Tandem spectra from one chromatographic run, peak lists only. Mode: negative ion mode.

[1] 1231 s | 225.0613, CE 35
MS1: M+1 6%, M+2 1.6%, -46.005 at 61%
'179.0002': 999

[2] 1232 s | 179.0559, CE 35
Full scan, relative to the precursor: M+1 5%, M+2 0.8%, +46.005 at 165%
'71.0620': 58;
'87.0528': 111;
'88.9648': 733;
'101.0605': 173;
'113.0477': 147;
'118.9267': 540;
'125.0369': 53;
'131.0131': 178;
'135.0291': 57;
'143.0588': 999;
'149.0655': 157;
'161.0977': 753

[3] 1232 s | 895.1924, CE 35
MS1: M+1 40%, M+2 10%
'327.0610': 134;
'357.0948': 121;
'447.0372': 999

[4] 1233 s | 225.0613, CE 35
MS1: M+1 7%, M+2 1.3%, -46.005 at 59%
'178.9344': 999

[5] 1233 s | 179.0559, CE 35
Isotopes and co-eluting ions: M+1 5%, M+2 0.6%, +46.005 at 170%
'71.0979': 87;
'87.0468': 180;
'89.0598': 945;
'99.0392': 30;
'101.1036': 117;
'106.8880': 99;
'113.0434': 316;
'118.8754': 429;
'124.9765': 48;
'131.0814': 195;
'143.0595': 880;
'148.9684': 164;
'160.9921': 999

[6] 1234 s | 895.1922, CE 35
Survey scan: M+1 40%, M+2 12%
'327.1276': 98;
'357.1118': 122;
'447.0167': 999

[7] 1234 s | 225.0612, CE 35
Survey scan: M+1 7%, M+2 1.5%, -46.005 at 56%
'178.9861': 999

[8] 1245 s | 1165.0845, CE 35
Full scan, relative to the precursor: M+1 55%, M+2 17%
'484.8952': 60;
'703.2382': 77;
'912.7429': 69;
'932.9180': 268;
'948.6781': 784;
'951.3806': 86;
'990.5627': 134;
'1070.8147': 276;
'1084.5051': 86;
'1089.4377': 103;
'1090.4766': 128;
'1102.6080': 999;
'1118.4941': 137;
'1121.8540': 69;
'1128.2212': 165;
'1128.9124': 205;
'1136.8525': 69;
'1146.9904': 515

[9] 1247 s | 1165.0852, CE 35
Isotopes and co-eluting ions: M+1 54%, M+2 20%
'667.7726': 241;
'851.0164': 180;
'948.6829': 221;
'950.3335': 331;
'1002.7385': 257;
'1013.4131': 113;
'1071.1095': 140;
'1103.0837': 404;
'1105.9395': 262;
'1110.3745': 230;
'1121.3253': 146;
'1128.4091': 142;
'1134.9939': 144;
'1140.0771': 158;
'1140.6812': 620;
'1142.5396': 534;
'1146.5994': 999

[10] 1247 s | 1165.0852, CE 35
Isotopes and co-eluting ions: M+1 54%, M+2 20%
'769.9241': 135;
'931.5023': 135;
'932.1371': 110;
'948.9272': 220;
'950.9486': 171;
'951.6145': 601;
'1003.3386': 177;
'1005.5317': 122;
'1006.1620': 110;
'1027.6677': 234;
'1071.7334': 110;
'1077.9264': 269;
'1086.0173': 178;
'1090.4054': 98;
'1102.9240': 153;
'1103.6072': 497;
'1120.9346': 129;
'1122.0925': 135;
'1128.8777': 388;
'1133.6981': 268;
'1143.6935': 999;
'1147.9377': 189

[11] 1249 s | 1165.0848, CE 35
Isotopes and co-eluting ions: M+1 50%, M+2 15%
'724.7819': 329;
'929.6753': 341;
'930.9819': 304;
'931.9635': 253;
'932.6809': 254;
'948.1494': 728;
'948.9302': 366;
'1008.0676': 773;
'1088.4224': 314;
'1102.3572': 456;
'1120.4705': 999;
'1142.7006': 923;
'1145.5283': 643;
'1146.7087': 354

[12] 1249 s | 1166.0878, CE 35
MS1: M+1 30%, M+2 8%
'437.1091': 98;
'807.2032': 67;
'862.8523': 68;
'931.1132': 307;
'949.1622': 86;
'949.8287': 202;
'951.8497': 160;
'984.7808': 74;
'1041.5625': 82;
'1054.9927': 86;
'1062.1609': 67;
'1071.1075': 113;
'1086.0702': 49;
'1103.5334': 999;
'1111.6417': 334;
'1121.3639': 167;
'1128.7004': 67;
'1129.8491': 364;
'1143.1204': 211;
'1143.7559': 159;
'1146.9146': 478;
'1147.7349': 193

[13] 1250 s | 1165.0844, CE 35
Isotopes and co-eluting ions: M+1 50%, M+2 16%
'883.7155': 239;
'913.1812': 196;
'930.1808': 427;
'931.0907': 204;
'948.6661': 675;
'950.1848': 196;
'1012.6417': 196;
'1013.8346': 361;
'1026.7933': 569;
'1058.6469': 293;
'1076.8970': 280;
'1102.6332': 809;
'1121.3949': 269;
'1125.1210': 395;
'1128.5916': 197;
'1138.0187': 137;
'1140.5151': 413;
'1142.4476': 625;
'1146.6897': 999

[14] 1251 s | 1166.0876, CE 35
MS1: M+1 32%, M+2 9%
'426.3749': 60;
'510.5007': 65;
'592.1667': 40;
'932.9697': 73;
'949.8131': 440;
'950.8295': 80;
'982.9500': 102;
'1000.1084': 72;
'1005.8458': 50;
'1017.3247': 45;
'1028.1162': 45;
'1058.7267': 114;
'1060.2908': 95;
'1073.7448': 85;
'1077.9235': 135;
'1102.8180': 82;
'1103.6007': 999;
'1111.8672': 71;
'1120.7395': 75;
'1121.8660': 92;
'1129.6665': 105;
'1145.2504': 55;
'1146.1704': 251;
'1146.8291': 119;
'1147.9917': 166

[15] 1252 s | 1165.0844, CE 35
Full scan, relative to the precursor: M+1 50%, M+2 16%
'612.9972': 447;
'817.1989': 270;
'932.8892': 170;
'948.5012': 999;
'949.2498': 326;
'950.9348': 593;
'1012.6997': 156;
'1042.9175': 247;
'1046.9546': 525;
'1102.6914': 725;
'1114.4370': 319;
'1122.1902': 142;
'1123.6887': 376;
'1128.4235': 156;
'1132.6973': 332

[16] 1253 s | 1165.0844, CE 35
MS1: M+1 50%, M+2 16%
'533.0806': 80;
'932.0352': 88;
'949.5958': 999;
'975.9862': 88;
'1002.0610': 106;
'1041.1584': 79;
'1048.0215': 198;
'1058.7112': 229;
'1071.8773': 70;
'1085.4326': 136;
'1103.8129': 276;
'1120.9698': 161;
'1122.0854': 229;
'1143.5503': 71;
'1146.4602': 304;
'1147.8381': 320

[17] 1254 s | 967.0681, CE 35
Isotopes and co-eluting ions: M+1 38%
'301.0080': 198;
'301.9913': 35;
'505.2372': 80;
'633.2831': 59;
'635.0421': 73;
'646.6039': 34;
'710.2211': 30;
'887.0010': 35;
'894.8582': 38;
'904.5831': 235;
'916.8342': 61;
'934.2497': 299;
'935.0573': 536;
'936.9711': 34;
'948.6399': 999

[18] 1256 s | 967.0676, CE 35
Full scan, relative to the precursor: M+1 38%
'300.9298': 228;
'347.0621': 34;
'445.3873': 60;
'463.0726': 61;
'633.1301': 114;
'634.9899': 68;
'719.1951': 58;
'904.8936': 91;
'907.2744': 34;
'917.0223': 67;
'934.1435': 67;
'934.8915': 999;
'948.7390': 446

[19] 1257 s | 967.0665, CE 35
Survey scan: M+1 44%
'301.0830': 250;
'301.9390': 54;
'303.1024': 85;
'313.0895': 37;
'445.0601': 62;
'446.4266': 56;
'463.2455': 39;
'615.0669': 38;
'879.0920': 38;
'904.7463': 52;
'916.9932': 56;
'933.9185': 101;
'934.8856': 999;
'948.3525': 89;
'949.0481': 85

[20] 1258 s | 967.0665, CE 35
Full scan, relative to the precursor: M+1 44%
'300.9180': 273;
'302.1017': 98;
'303.1440': 41;
'615.0033': 31;
'632.9565': 109;
'635.0941': 35;
'904.9063': 32;
'905.8759': 50;
'931.9943': 34;
'934.1772': 124;
'934.8867': 999;
'935.8864': 271;
'948.7054': 224;
'949.8179': 270

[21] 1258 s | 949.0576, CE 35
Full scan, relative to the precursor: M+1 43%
'299.0804': 70;
'884.6746': 36;
'894.8795': 40;
'902.8254': 86;
'912.7117': 547;
'930.7083': 999

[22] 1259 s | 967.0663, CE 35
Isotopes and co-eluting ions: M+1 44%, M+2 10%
'301.1165': 268;
'302.1699': 70;
'571.2134': 36;
'612.8264': 30;
'633.0908': 42;
'634.9573': 38;
'904.9157': 41;
'916.7320': 60;
'934.9166': 999;
'948.6108': 148;
'949.2590': 47

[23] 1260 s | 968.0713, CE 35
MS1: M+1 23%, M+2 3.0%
'301.0876': 148;
'302.0414': 116;
'904.9310': 31;
'934.8445': 999;
'935.9675': 204;
'948.7746': 192;
'949.8133': 245

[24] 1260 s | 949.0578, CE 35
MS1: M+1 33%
'299.0759': 64;
'884.8174': 63;
'902.9300': 110;
'912.2289': 46;
'912.8549': 516;
'930.7205': 999

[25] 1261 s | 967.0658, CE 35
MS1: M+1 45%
'299.2186': 32;
'301.0186': 177;
'302.0142': 49;
'303.1391': 51;
'460.8242': 41;
'612.7019': 47;
'916.8734': 34;
'934.1979': 122;
'934.9870': 999;
'948.5823': 70

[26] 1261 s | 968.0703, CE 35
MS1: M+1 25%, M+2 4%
'300.0735': 55;
'300.9718': 269;
'302.1489': 114;
'614.1006': 45;
'633.0621': 51;
'887.5440': 37;
'904.7255': 94;
'905.8679': 89;
'923.0436': 45;
'934.1202': 131;
'934.8678': 999;
'935.9156': 354;
'948.7701': 327;
'949.8467': 335

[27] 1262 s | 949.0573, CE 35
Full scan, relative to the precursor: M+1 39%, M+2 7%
'298.9654': 71;
'885.0538': 32;
'903.0013': 80;
'912.8433': 512;
'930.2178': 95;
'930.8834': 999

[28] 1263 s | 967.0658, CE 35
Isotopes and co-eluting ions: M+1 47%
'301.0200': 447;
'301.9538': 76;
'445.9937': 36;
'463.0681': 34;
'559.0560': 35;
'635.1711': 34;
'930.8853': 39;
'933.9874': 198;
'934.9795': 999;
'948.9233': 131

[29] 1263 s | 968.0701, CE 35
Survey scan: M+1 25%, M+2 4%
'301.0023': 439;
'302.1187': 116;
'463.0972': 32;
'632.9175': 91;
'664.9391': 56;
'905.7618': 99;
'923.0739': 30;
'923.9075': 63;
'934.3019': 231;
'934.9886': 999;
'936.0657': 199;
'948.8854': 405;
'949.8743': 302

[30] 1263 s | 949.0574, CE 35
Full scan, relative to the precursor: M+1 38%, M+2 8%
'299.0562': 46;
'902.8672': 150;
'912.7857': 725;
'930.1449': 53;
'930.7596': 999

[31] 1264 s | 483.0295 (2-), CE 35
'271.2028': 61;
'331.0424': 116;
'405.2527': 35;
'433.1957': 35;
'438.9323': 43;
'446.5161': 105;
'447.1611': 999;
'451.0038': 678;
'452.1872': 200;
'460.9233': 162;
'464.9619': 493;
'473.8853': 691;
'474.6371': 66

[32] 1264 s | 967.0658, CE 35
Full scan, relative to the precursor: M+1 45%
'301.0901': 240;
'933.6888': 115;
'934.9246': 999;
'948.8437': 76

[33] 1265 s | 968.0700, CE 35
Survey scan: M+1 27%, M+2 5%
'300.9825': 322;
'302.0260': 79;
'303.0305': 43;
'445.0666': 54;
'906.0965': 42;
'934.8151': 999;
'935.9429': 221;
'948.6477': 141;
'949.9615': 150

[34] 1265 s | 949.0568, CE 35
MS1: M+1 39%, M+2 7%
'299.0257': 93;
'884.9044': 40;
'902.9160': 114;
'912.7422': 738;
'930.8339': 999

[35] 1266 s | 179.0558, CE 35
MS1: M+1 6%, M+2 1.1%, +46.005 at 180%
'71.0716': 56;
'86.9529': 147;
'89.0188': 971;
'100.9929': 134;
'113.0834': 233;
'118.9403': 504;
'125.0753': 53;
'131.0149': 235;
'135.0693': 117;
'143.0622': 926;
'149.0204': 159;
'160.9736': 999

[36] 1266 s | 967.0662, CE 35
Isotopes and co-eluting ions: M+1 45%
'300.9903': 192;
'302.1324': 37;
'615.0012': 38;
'933.9269': 170;
'934.9854': 999;
'948.9796': 46

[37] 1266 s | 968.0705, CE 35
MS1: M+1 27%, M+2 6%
'301.0147': 144;
'302.1387': 42;
'905.9036': 32;
'934.2643': 163;
'934.8796': 999;
'935.9562': 207;
'948.7325': 124;
'949.8223': 66

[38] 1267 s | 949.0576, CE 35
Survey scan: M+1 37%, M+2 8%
'299.0160': 68;
'884.8710': 33;
'903.0501': 67;
'912.7970': 635;
'930.7481': 999

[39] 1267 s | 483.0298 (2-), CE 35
'270.9799': 64;
'312.9785': 33;
'331.0854': 62;
'439.0648': 42;
'445.0753': 83;
'447.1307': 644;
'450.9335': 442;
'452.0630': 177;
'461.1872': 42;
'464.9190': 999;
'467.0780': 35;
'469.1716': 76;
'473.8736': 551;
'474.4744': 49;
'634.8884': 82

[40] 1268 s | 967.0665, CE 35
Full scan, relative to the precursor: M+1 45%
'301.0677': 197;
'302.0926': 68;
'303.1080': 35;
'445.0965': 31;
'916.9535': 40;
'934.3248': 519;
'934.9804': 999;
'948.7792': 61

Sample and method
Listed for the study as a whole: Jatropha curcas, blank sample
MS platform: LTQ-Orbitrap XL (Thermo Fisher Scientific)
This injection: isolate: KDRI2022_SE15_JC0003; organism: Jatropha curcas; tissue: fruit; dev stage: stage 3
Study: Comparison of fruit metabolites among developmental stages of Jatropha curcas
